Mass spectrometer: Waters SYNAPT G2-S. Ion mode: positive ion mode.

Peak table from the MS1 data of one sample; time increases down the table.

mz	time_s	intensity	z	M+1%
217.119	232	1.0e2	-	-
260.935	232	7.9e1	-	-
206.956	233	1.7e2	-	-
267.896	233	1.6e2	-	-
194.999	233	1.3e2	-	-
290.923	233	1.3e2	-	-
232.908	233	1.2e2	-	-
172.978	233	1.2e2	-	-
276.898	233	1.0e2	-	-
231.119	233	8.5e1	-	-
195.027	234	1.4e2	-	-
256.892	234	1.1e2	-	-
202.942	234	1.0e2	-	-
311.888	234	1.0e2	-	-
329.845	234	9.6e1	-	-
107.029	234	9.5e1	-	-
288.926	235	1.4e2	-	-
303.081	235	1.2e2	-	-
248.940	235	1.1e2	-	-
213.889	235	1.1e2	-	-
211.935	235	9.9e1	-	-
264.899	236	1.7e2	-	-
261.131	236	1.6e2	-	-
169.012	236	1.4e2	-	-
363.045	236	1.4e2	-	-
161.011	236	1.3e2	-	-
160.014	236	1.2e2	-	-
244.882	236	1.2e2	-	-
189.017	236	1.1e2	-	-
225.109	236	1.1e2	-	-
273.891	236	9.0e1	-	-
189.988	237	1.3e2	-	-
268.919	237	1.3e2	-	-
234.952	237	1.2e2	-	-
316.867	237	1.2e2	-	-
219.028	237	9.8e1	-	-
237.907	238	1.1e2	-	-
307.859	238	9.7e1	-	-
295.837	238	9.6e1	-	-
199.943	239	1.7e2	-	-
200.857	239	1.6e2	-	-
164.970	239	1.4e2	-	-
261.892	239	1.4e2	-	-
241.954	239	1.3e2	-	-
168.957	240	1.4e2	-	-
178.947	240	1.4e2	-	-
133.980	240	1.3e2	-	-
258.887	240	1.2e2	-	-
258.863	240	1.2e2	-	-
197.150	240	1.0e2	-	-
279.918	241	1.6e2	-	-
347.814	241	1.2e2	-	-
260.880	241	1.1e2	-	-
304.903	241	1.1e2	-	-
155.975	241	1.0e2	-	-
173.005	241	9.7e1	-	-
179.915	242	1.5e2	-	-
194.963	242	1.4e2	-	-
178.985	242	1.4e2	-	-
172.953	242	1.3e2	-	-
254.864	242	1.2e2	-	-
243.880	242	1.2e2	-	-
244.869	242	1.1e2	-	-
182.990	242	9.7e1	-	-
210.972	243	1.3e2	-	-
266.923	243	1.2e2	-	-
314.854	243	1.1e2	-	-
253.882	243	1.1e2	-	-
264.873	244	1.6e2	-	-
166.960	244	1.6e2	-	-
319.874	244	1.1e2	-	-
274.915	244	1.0e2	-	-
182.981	244	9.6e1	-	-
236.879	245	1.6e2	-	-
184.862	245	1.6e2	-	-
225.109	245	1.6e2	-	-
430.242	245	1.4e2	-	-
213.889	245	1.3e2	-	-
195.035	245	1.3e2	-	-
108.958	245	1.2e2	-	-
183.136	245	9.9e1	-	-
166.930	245	9.7e1	-	-
220.905	246	1.4e2	-	-
130.965	246	1.4e2	-	-
235.870	246	1.3e2	-	-
136.948	246	1.1e2	-	-
250.919	246	9.6e1	-	-
391.284	247	1.6e2	-	-
192.928	247	1.4e2	-	-
273.925	247	1.0e2	-	-
214.966	247	8.2e1	-	-
231.120	249	1.4e2	-	-
288.924	249	1.4e2	-	-
221.162	249	1.2e2	-	-
211.094	249	1.0e2	-	-
304.898	249	1.0e2	-	-
167.917	250	1.7e2	-	-
264.911	250	1.4e2	-	-
220.179	250	1.4e2	-	-
248.861	250	1.2e2	-	-
273.883	250	1.2e2	-	-
277.881	251	1.6e2	-	-
212.933	251	1.4e2	-	-
100.076	251	1.2e2	-	-
250.894	251	1.1e2	-	-
186.007	251	1.1e2	-	-
155.154	251	9.9e1	-	-
172.941	251	8.4e1	-	-
254.870	252	1.7e2	-	-
225.109	252	1.6e2	-	-
299.061	252	1.6e2	-	-
232.908	252	1.4e2	-	-
156.962	252	1.2e2	-	-
265.901	252	1.1e2	-	-
295.837	252	1.0e2	-	-
288.920	253	1.8e2	-	-
134.920	253	1.6e2	-	-
199.943	253	1.6e2	-	-
172.954	253	1.5e2	-	-
191.917	253	1.5e2	-	-
274.900	253	1.4e2	-	-
136.954	253	1.4e2	-	-
195.912	253	1.4e2	-	-
248.942	253	1.2e2	-	-
204.980	253	1.2e2	-	-
329.846	253	1.2e2	-	-
133.979	253	1.1e2	-	-
121.065	253	9.5e1	-	-
171.006	254	1.5e2	-	-
169.010	254	1.5e2	-	-
202.942	254	1.1e2	-	-
180.907	254	1.1e2	-	-
244.917	254	1.0e2	-	-
232.956	255	1.4e2	-	-
248.914	255	1.3e2	-	-
100.932	255	1.3e2	-	-
244.094	255	1.3e2	-	-
280.903	255	1.3e2	-	-
303.081	255	1.2e2	-	-
189.018	255	1.2e2	-	-
248.884	255	1.0e2	-	-
260.069	255	9.8e1	-	-
234.951	256	1.2e2	-	-
276.896	258	1.3e2	-	-
159.946	258	1.3e2	-	-
187.022	258	1.2e2	-	-
252.911	258	1.2e2	-	-
206.957	258	1.1e2	-	-
347.813	258	1.0e2	-	-
163.977	258	9.7e1	-	-
288.927	259	1.6e2	-	-
266.927	259	1.4e2	-	-
178.948	259	1.4e2	-	-
282.908	260	1.2e2	-	-
203.088	260	1.1e2	-	-
256.888	260	8.9e1	-	-
186.968	261	1.7e2	-	-
297.081	261	1.5e2	-	-
304.903	261	1.3e2	-	-
156.077	261	9.4e1	-	-
167.032	261	8.6e1	-	-
274.896	262	1.7e2	-	-
278.837	262	1.2e2	-	-
191.972	262	1.2e2	-	-
272.918	262	1.1e2	-	-
134.974	263	1.7e2	-	-
249.184	263	1.3e2	-	-
194.978	263	1.1e2	-	-
217.120	264	1.4e2	-	-
290.891	264	1.3e2	-	-
192.911	264	1.3e2	-	-
244.868	264	1.2e2	-	-
206.953	264	1.1e2	-	-
341.878	264	1.1e2	-	-
168.957	264	9.7e1	-	-
188.925	265	1.4e2	-	-
107.029	265	1.0e2	-	-
180.924	265	1.0e2	-	-
278.914	265	1.0e2	-	-
265.252	265	9.2e1	-	-
149.961	267	1.4e2	-	-
248.953	267	1.3e2	-	-
112.053	267	1.2e2	-	-
128.952	268	1.1e2	-	-
232.910	268	1.0e2	-	-
248.917	269	1.2e2	-	-
441.296	269	1.1e2	-	-
220.111	269	1.0e2	-	-
280.940	269	1.0e2	-	-
132.979	269	9.8e1	-	-
236.128	269	9.2e1	-	-
184.942	270	1.5e2	-	-
264.913	270	1.3e2	-	-
327.102	270	9.0e1	-	-
195.036	271	1.6e2	-	-
197.925	271	1.5e2	-	-
214.997	271	1.4e2	-	-
206.957	271	1.2e2	-	-
107.015	271	1.1e2	-	-
156.976	271	9.6e1	-	-
258.151	272	1.7e2	-	-
235.870	272	1.5e2	-	-
102.969	272	1.4e2	-	-
366.236	272	9.9e1	-	-
319.087	272	9.6e1	-	-
100.076	272	7.9e1	-	-
179.914	273	1.5e2	-	-
214.964	273	1.5e2	-	-
149.906	273	1.2e2	-	-
202.875	273	1.1e2	-	-
142.003	273	9.8e1	-	-
239.162	274	1.7e2	-	-
265.153	274	1.5e2	-	-
204.981	274	1.4e2	-	-
313.845	274	1.3e2	-	-
180.908	274	8.0e1	-	-
166.959	276	1.8e2	-	-
100.933	276	1.5e2	-	-
279.917	276	1.4e2	-	-
264.910	276	1.4e2	-	-
203.939	276	1.4e2	-	-
262.892	276	1.2e2	-	-
219.028	276	1.2e2	-	-
140.006	276	1.1e2	-	-
163.976	276	1.0e2	-	-
261.890	276	8.0e1	-	-
131.951	277	1.7e2	-	-
148.991	277	1.7e2	-	-
231.084	277	1.6e2	-	-
118.967	277	1.4e2	-	-
133.980	277	1.2e2	-	-
108.959	277	1.1e2	-	-
114.949	278	1.7e2	-	-
105.935	278	1.4e2	-	-
193.908	278	1.2e2	-	-
251.121	278	9.3e1	-	-
169.087	278	8.9e1	-	-
294.920	279	1.8e2	-	-
187.022	279	1.4e2	-	-
301.143	279	1.4e2	-	-
258.885	279	1.2e2	-	-
304.902	279	1.2e2	-	-
230.868	279	1.2e2	-	-
278.904	279	1.1e2	-	-
243.878	279	1.1e2	-	-
261.023	279	8.3e1	-	-
192.141	280	1.7e2	-	-
165.007	280	1.6e2	-	-
347.818	280	1.3e2	-	-
231.894	280	1.2e2	-	-
272.268	280	1.2e2	-	-
174.972	280	1.1e2	-	-
223.115	280	1.0e2	-	-
171.007	280	9.2e1	-	-
527.246	280	9.2e1	-	-
144.080	281	1.8e2	-	-
282.907	281	1.6e2	-	-
173.005	281	1.3e2	-	-
338.869	281	9.4e1	-	-
215.016	281	9.2e1	-	-
264.914	282	1.8e2	-	-
217.018	282	1.7e2	-	-
188.974	282	1.7e2	-	-
235.169	282	1.6e2	-	-
161.011	282	1.6e2	-	-
242.924	282	1.6e2	-	-
220.907	282	1.5e2	-	-
212.934	282	1.3e2	-	-
155.975	282	1.2e2	-	-
266.881	282	1.2e2	-	-
259.114	282	1.2e2	-	-
213.922	282	1.1e2	-	-
247.114	283	1.6e2	-	-
272.915	283	1.6e2	-	-
232.911	283	1.3e2	-	-
208.134	283	1.3e2	-	-
237.907	283	1.2e2	-	-
234.884	283	1.2e2	-	-
100.933	284	1.5e2	-	-
241.887	284	1.5e2	-	-
232.956	284	1.4e2	-	-
287.894	284	1.2e2	-	-
282.049	284	1.1e2	-	-
282.222	285	1.8e2	-	-
276.908	285	1.7e2	-	-
172.153	285	1.7e2	-	-
475.325	285	1.7e2	-	-
128.985	285	1.6e2	-	-
244.094	285	1.3e2	-	-
244.973	285	1.2e2	-	-
214.997	285	1.1e2	-	-
215.126	285	1.1e2	-	-
327.101	285	8.6e1	-	-
264.903	286	1.7e2	-	-
139.051	286	1.6e2	-	-
188.922	286	1.1e2	-	-
217.121	287	1.2e2	-	-
247.893	287	1.1e2	-	-
220.863	287	1.1e2	-	-
179.920	287	9.7e1	-	-
249.185	288	1.7e2	-	-
321.152	288	1.6e2	-	-
195.911	288	1.5e2	-	-
290.890	288	1.4e2	-	-
224.929	288	1.4e2	-	-
363.046	288	1.3e2	-	-
366.238	288	1.3e2	-	-
318.864	288	9.8e1	-	-
284.892	289	1.7e2	-	-
208.911	289	1.7e2	-	-
114.949	289	1.7e2	-	-
185.029	289	1.4e2	-	-
238.966	289	1.3e2	-	-
100.958	289	1.2e2	-	-
371.102	289	1.2e2	-	-
277.882	290	1.7e2	-	-
280.941	290	1.6e2	-	-
347.853	290	1.6e2	-	-
208.884	290	1.2e2	-	-
453.893	290	1.1e2	-	-
234.952	290	1.0e2	-	-
119.087	291	1.6e2	-	-
143.001	291	1.4e2	-	-
327.099	291	1.3e2	-	-
300.298	291	1.1e2	-	-
250.918	291	1.1e2	-	-
214.873	291	9.7e1	-	-
130.964	293	1.5e2	-	-
304.903	293	1.2e2	-	-
136.954	293	1.2e2	-	-
208.939	293	1.1e2	-	-
244.937	293	1.0e2	-	-
194.977	293	9.4e1	-	-
219.107	294	1.5e2	-	-
220.113	294	1.1e2	-	-
156.078	294	1.1e2	-	-
188.919	295	1.4e2	-	-
299.061	295	1.3e2	-	-
267.896	295	1.2e2	-	-
173.006	295	1.1e2	-	-
266.927	295	1.1e2	-	-
243.084	296	1.6e2	-	-
105.935	296	1.3e2	-	-
304.897	296	1.3e2	-	-
197.150	296	8.8e1	-	-
192.138	297	1.5e2	-	-
259.115	297	1.5e2	-	-
236.879	297	1.4e2	-	-
139.008	297	1.2e2	-	-
197.079	297	1.2e2	-	-
209.078	297	1.2e2	-	-
184.956	297	1.2e2	-	-
248.914	297	1.1e2	-	-
244.973	297	1.0e2	-	-
276.912	298	1.5e2	-	-
282.051	298	1.3e2	-	-
100.932	298	1.2e2	-	-
125.108	298	1.2e2	-	-
251.923	298	1.1e2	-	-
304.907	298	1.1e2	-	-
193.907	298	1.1e2	-	-
178.985	299	1.5e2	-	-
150.948	299	1.3e2	-	-
148.976	299	1.2e2	-	-
297.083	299	1.0e2	-	-
203.107	299	1.0e2	-	-
138.988	299	1.0e2	-	-
126.987	299	9.3e1	-	-
149.961	300	1.5e2	-	-
302.819	300	1.1e2	-	-
213.037	300	1.0e2	-	-
155.155	300	9.7e1	-	-
195.027	302	1.5e2	-	-
108.959	302	1.4e2	-	-
136.954	302	1.3e2	-	-
252.877	302	1.3e2	-	-
131.086	302	1.0e2	-	-
209.078	303	1.2e2	-	-
239.162	304	1.6e2	-	-
217.121	304	1.6e2	-	-
279.920	304	1.5e2	-	-
179.913	304	1.4e2	-	-
135.045	304	9.2e1	-	-
184.863	305	1.7e2	-	-
247.117	305	1.6e2	-	-
280.940	305	1.4e2	-	-
276.909	305	1.4e2	-	-
171.007	305	1.2e2	-	-
355.071	305	1.1e2	-	-
241.104	305	9.4e1	-	-
235.871	305	9.3e1	-	-
154.995	306	1.6e2	-	-
206.956	306	1.5e2	-	-
186.923	306	1.4e2	-	-
320.901	306	1.3e2	-	-
148.992	306	1.3e2	-	-
169.089	306	1.2e2	-	-
258.892	307	1.7e2	-	-
190.964	307	1.7e2	-	-
238.885	307	1.2e2	-	-
